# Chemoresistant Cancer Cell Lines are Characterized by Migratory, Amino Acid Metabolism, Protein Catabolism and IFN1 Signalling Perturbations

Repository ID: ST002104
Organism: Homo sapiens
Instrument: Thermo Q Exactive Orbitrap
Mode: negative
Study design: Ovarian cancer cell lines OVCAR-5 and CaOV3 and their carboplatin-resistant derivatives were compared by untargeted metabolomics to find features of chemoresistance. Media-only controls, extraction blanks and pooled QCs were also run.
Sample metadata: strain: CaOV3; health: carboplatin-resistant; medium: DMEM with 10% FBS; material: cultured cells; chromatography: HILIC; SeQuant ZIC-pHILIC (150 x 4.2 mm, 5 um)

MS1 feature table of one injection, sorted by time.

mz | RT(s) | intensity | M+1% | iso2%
213.970 | 731 | 6.5e5 | - | -
180.033 | 732 | 1.7e6 | - | -
96.988 | 732 | 1.4e6 | - | -
352.861 | 732 | 5.6e5 | - | -
719.762 | 733 | 9.1e5 | - | -
283.801 | 733 | 6.3e5 | - | -
87.009 | 733 | 6.8e5 | - | -
547.826 | 734 | 5.7e5 | - | -
548.826 | 735 | 6.7e5 | - | -
383.697 | 737 | 3.7e6 | - | -
405.658 | 737 | 8.8e5 | - | -
406.917 | 737 | 7.2e5 | - | -
432.369 | 738 | 8.4e5 | - | -
214.798 | 738 | 7.8e5 | - | -
305.763 | 739 | 7.1e5 | - | -
318.724 | 739 | 6.5e5 | - | -
212.800 | 739 | 6.2e5 | - | -
105.019 | 739 | 5.7e5 | - | -
301.767 | 740 | 7.5e5 | - | -
405.417 | 741 | 9.7e5 | - | -
303.765 | 742 | 1.2e6 | - | -
472.630 | 742 | 8.6e5 | - | -
756.804 | 742 | 6.5e5 | - | -
560.316 | 743 | 9.3e5 | - | -
628.338 | 743 | 6.3e5 | - | -
531.389 | 743 | 6.2e5 | - | -
537.912 | 744 | 3.2e6 | - | -
365.976 | 744 | 2.9e6 | - | -
648.337 | 744 | 1.2e6 | - | -
260.012 | 744 | 1.0e6 | - | -
595.358 | 744 | 7.2e5 | - | -
621.894 | 744 | 6.2e5 | - | -
599.912 | 744 | 5.5e5 | - | -
325.984 | 745 | 3.6e6 | - | -
431.948 | 745 | 3.5e6 | 12 | -
643.876 | 745 | 1.8e6 | - | -
238.031 | 745 | 1.4e6 | - | -
458.399 | 745 | 1.3e6 | - | -
409.966 | 745 | 1.2e6 | - | -
701.316 | 745 | 8.9e5 | - | -
681.318 | 745 | 8.8e5 | - | -
705.876 | 745 | 6.0e5 | - | -
637.354 | 745 | 5.8e5 | - | -
220.020 | 745 | 5.5e5 | - | -
471.940 | 746 | 2.6e6 | - | -
577.902 | 746 | 1.7e6 | - | -
493.948 | 746 | 1.2e6 | - | -
447.408 | 746 | 9.3e5 | - | -
302.884 | 746 | 9.2e5 | - | -
300.887 | 746 | 8.0e5 | - | -
542.381 | 746 | 6.4e5 | - | -
734.300 | 747 | 7.5e5 | - | -
120.070 | 747 | 7.4e5 | - | -
500.390 | 747 | 7.3e5 | - | -
780.758 | 747 | 6.9e5 | - | -
105.936 | 748 | 2.6e6 | - | -
416.408 | 748 | 1.7e6 | - | -
515.930 | 748 | 1.3e6 | - | -
749.839 | 748 | 6.3e5 | - | -
124.972 | 748 | 5.7e5 | - | -
198.038 | 749 | 3.9e6 | - | -
383.422 | 749 | 1.9e6 | - | -
436.404 | 749 | 1.3e6 | - | -
228.908 | 749 | 9.0e5 | - | -
150.999 | 749 | 8.7e5 | - | -
553.371 | 749 | 8.1e5 | - | -
758.758 | 750 | 1.2e6 | - | -
800.769 | 750 | 1.0e6 | - | -
363.426 | 750 | 8.0e5 | - | -
1116.638 | 750 | 5.6e5 | - | -
362.891 | 751 | 7.1e5 | - | -
390.879 | 751 | 6.7e5 | - | -
820.778 | 751 | 6.0e5 | - | -
652.789 | 752 | 1.8e6 | - | -
474.628 | 752 | 9.4e5 | - | -
789.779 | 752 | 7.6e5 | - | -
855.726 | 752 | 7.4e5 | - | -
719.261 | 752 | 6.5e5 | - | -
622.315 | 752 | 5.7e5 | - | -
633.301 | 752 | 5.6e5 | - | -
749.761 | 753 | 1.3e6 | - | -
588.841 | 753 | 1.2e6 | - | -
864.724 | 753 | 8.5e5 | - | -
882.778 | 753 | 7.7e5 | - | -
286.890 | 753 | 7.0e5 | - | -
228.969 | 753 | 7.0e5 | - | -
842.759 | 753 | 6.3e5 | - | -
683.438 | 754 | 1.4e6 | - | -
580.313 | 754 | 1.1e6 | - | -
1003.667 | 754 | 6.5e5 | - | -
813.732 | 754 | 6.3e5 | - | -
516.351 | 754 | 6.2e5 | - | -
853.751 | 755 | 7.8e5 | - | -
950.683 | 755 | 7.4e5 | - | -
904.761 | 755 | 6.8e5 | - | -
754.080 | 755 | 6.2e5 | - | -
209.827 | 756 | 2.4e6 | - | -
387.693 | 756 | 1.8e6 | - | -
442.861 | 756 | 1.7e6 | - | -
208.954 | 756 | 7.0e5 | - | -
